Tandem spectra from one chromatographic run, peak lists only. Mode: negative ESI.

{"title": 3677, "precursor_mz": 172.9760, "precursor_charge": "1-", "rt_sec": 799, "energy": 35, "m_z": [74.9926,90.9701,132.0557,132.9833,133.9838,146.0351,154.9466,154.9587,172.9761], "ab": [47,20,7,100,4,4,21,17,81]}

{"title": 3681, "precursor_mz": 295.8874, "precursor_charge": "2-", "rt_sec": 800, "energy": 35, "m_z": [74.9926,219.5525,256.9175,260.9025,265.9340,269.9071,269.9228,270.4074,273.9091,282.4101,282.8954,282.9114,283.3985,295.8872], "ab": [26,53,21,23,21,100,20,18,19,34,65,39,36,18]}

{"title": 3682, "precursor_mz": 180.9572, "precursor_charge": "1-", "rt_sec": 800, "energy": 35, "m_z": [74.9926,140.9646,158.9752,180.9569], "ab": [100,39,16,5]}

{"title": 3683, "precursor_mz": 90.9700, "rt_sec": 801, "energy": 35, "m_z": [50.0024,64.0180,74.9895,87.0865,90.9701], "ab": [3,1,8,1,100]}

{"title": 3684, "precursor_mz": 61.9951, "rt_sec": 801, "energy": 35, "m_z": [61.9871,61.9952], "ab": [100,23]}

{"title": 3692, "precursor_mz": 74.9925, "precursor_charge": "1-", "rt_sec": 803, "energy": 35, "m_z": [59.9661,74.9926], "ab": [1,100]}

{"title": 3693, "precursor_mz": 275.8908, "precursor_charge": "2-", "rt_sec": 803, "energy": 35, "m_z": [74.9926,209.9505,217.0515,217.0638,223.9320,236.9220,249.9119,249.9666,250.4123,253.9130,258.4298,262.9019,262.9176,271.9062], "ab": [11,11,10,35,12,42,100,39,16,16,9,24,18,35]}

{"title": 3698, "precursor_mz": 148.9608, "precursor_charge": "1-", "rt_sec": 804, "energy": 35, "m_z": [74.9926,148.9609], "ab": [67,100]}

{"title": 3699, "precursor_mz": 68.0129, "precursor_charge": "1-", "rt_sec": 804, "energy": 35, "m_z": [50.0024,65.9973,68.0130], "ab": [39,3,100]}

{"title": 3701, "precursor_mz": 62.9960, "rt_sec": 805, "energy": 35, "m_z": [62.9962], "ab": [100]}

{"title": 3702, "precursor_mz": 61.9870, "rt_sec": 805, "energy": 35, "m_z": [61.9872,61.9952], "ab": [100,23]}

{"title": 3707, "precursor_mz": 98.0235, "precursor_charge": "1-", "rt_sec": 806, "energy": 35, "m_z": [70.0286,70.0311,71.8877,98.0235], "ab": [4,3,3,100]}

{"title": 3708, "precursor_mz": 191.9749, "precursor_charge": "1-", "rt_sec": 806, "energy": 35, "m_z": [59.0311,63.0002,74.9926,78.9578,82.0398,103.9200,133.9839,148.9609,174.0295,191.9751], "ab": [1,1,1,3,1,1,1,1,1,100]}

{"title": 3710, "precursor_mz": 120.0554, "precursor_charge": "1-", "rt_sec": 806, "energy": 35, "m_z": [61.9871,65.0132,65.9973,93.0083,94.9918,120.0556], "ab": [6,4,2,3,7,100]}

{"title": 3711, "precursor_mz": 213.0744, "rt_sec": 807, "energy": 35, "m_z": [63.9612,64.9690,65.9684,92.0493,93.0527,136.0427,137.0462,141.0005,142.0042,147.0998,149.1155,156.0117,157.0153,213.0780], "ab": [10,21,2,3,4,2,2,4,5,7,12,2,2,100]}

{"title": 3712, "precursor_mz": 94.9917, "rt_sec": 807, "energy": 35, "m_z": [76.9688,94.9917], "ab": [100,20]}

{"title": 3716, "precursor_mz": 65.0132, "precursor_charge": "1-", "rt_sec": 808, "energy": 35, "m_z": [63.9611,64.0055,64.9690,65.0133], "ab": [1,2,1,100]}

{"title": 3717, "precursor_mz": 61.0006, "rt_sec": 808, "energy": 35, "m_z": [60.9919], "ab": [100]}

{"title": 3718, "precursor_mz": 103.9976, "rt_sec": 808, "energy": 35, "m_z": [60.0079,62.9428,77.1077], "ab": [100,27,26]}

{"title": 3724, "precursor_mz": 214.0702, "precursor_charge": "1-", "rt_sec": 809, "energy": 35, "m_z": [63.9612,64.9690,65.9570,66.9648,92.0493,138.0385,142.9963,146.0965,148.1122,148.9605,150.1188,158.0074,214.0701], "ab": [1,3,11,23,7,5,9,9,13,1,1,4,100]}

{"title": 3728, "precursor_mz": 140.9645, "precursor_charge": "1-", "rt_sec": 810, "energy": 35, "m_z": [63.9612,74.9926], "ab": [7,100]}

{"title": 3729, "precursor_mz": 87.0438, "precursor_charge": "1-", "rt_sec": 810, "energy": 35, "m_z": [50.9978,57.9697,61.0138,87.0439], "ab": [5,4,4,100]}

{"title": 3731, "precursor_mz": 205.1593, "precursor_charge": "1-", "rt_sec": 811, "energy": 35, "m_z": [74.9925,76.9901,120.9441,121.9448,122.9746,148.9610,205.1593], "ab": [1,1,21,1,4,1,100]}

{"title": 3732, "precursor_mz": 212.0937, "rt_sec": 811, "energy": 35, "m_z": [63.9612,64.9691,92.0494,136.0428,141.0006,146.0966,148.1123,156.0116], "ab": [49,100,28,22,41,39,59,18]}

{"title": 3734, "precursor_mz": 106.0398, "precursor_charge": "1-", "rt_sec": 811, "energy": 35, "m_z": [59.9953,64.0181,65.0133,79.0289,102.9220,103.9191,106.0399], "ab": [2,10,15,1,1,1,100]}

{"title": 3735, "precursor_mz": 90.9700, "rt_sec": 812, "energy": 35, "m_z": [50.0025,59.9661,61.0757,74.9896,90.9701], "ab": [3,1,1,7,100]}

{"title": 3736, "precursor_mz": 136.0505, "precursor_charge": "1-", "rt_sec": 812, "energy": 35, "m_z": [61.9871,65.0133,68.9229,77.0133,84.1008,93.0332,94.0397,95.0237,96.0315,106.0397,118.0398,136.0506], "ab": [27,40,25,27,37,35,34,40,58,46,44,100]}

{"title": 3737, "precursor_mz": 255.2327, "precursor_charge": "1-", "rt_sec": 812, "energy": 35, "m_z": [74.9925,78.9578,148.9608,172.9759,188.9534,214.9330,215.9432,222.7426,228.9327,229.9324,241.9101,241.9223,242.9228,255.2328], "ab": [1,1,2,2,1,1,1,1,2,1,1,2,1,100]}

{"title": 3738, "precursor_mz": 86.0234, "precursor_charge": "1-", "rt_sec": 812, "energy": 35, "m_z": [60.6209,62.2233,62.2305,64.7980,64.8191,64.8452,64.8474,64.9748,67.8262,72.5208,78.2870,80.3984,80.5406,86.0235], "ab": [8,8,11,9,8,9,8,8,8,8,9,8,10,100]}

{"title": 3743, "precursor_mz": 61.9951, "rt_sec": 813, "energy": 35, "m_z": [60.9919,61.9872,61.9952], "ab": [1,100,24]}

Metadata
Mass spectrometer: Q Exactive
Preparation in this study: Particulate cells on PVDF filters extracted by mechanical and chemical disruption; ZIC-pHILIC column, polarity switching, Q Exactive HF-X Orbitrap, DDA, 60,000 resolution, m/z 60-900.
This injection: run type: standard; material: standard mix of compounds in water; method: HILIC negative mode DDA; sample source: Standards; chromatography: HILIC; SeQuant ZIC- pHILIC (150 x 2.1mm,5um)
Project: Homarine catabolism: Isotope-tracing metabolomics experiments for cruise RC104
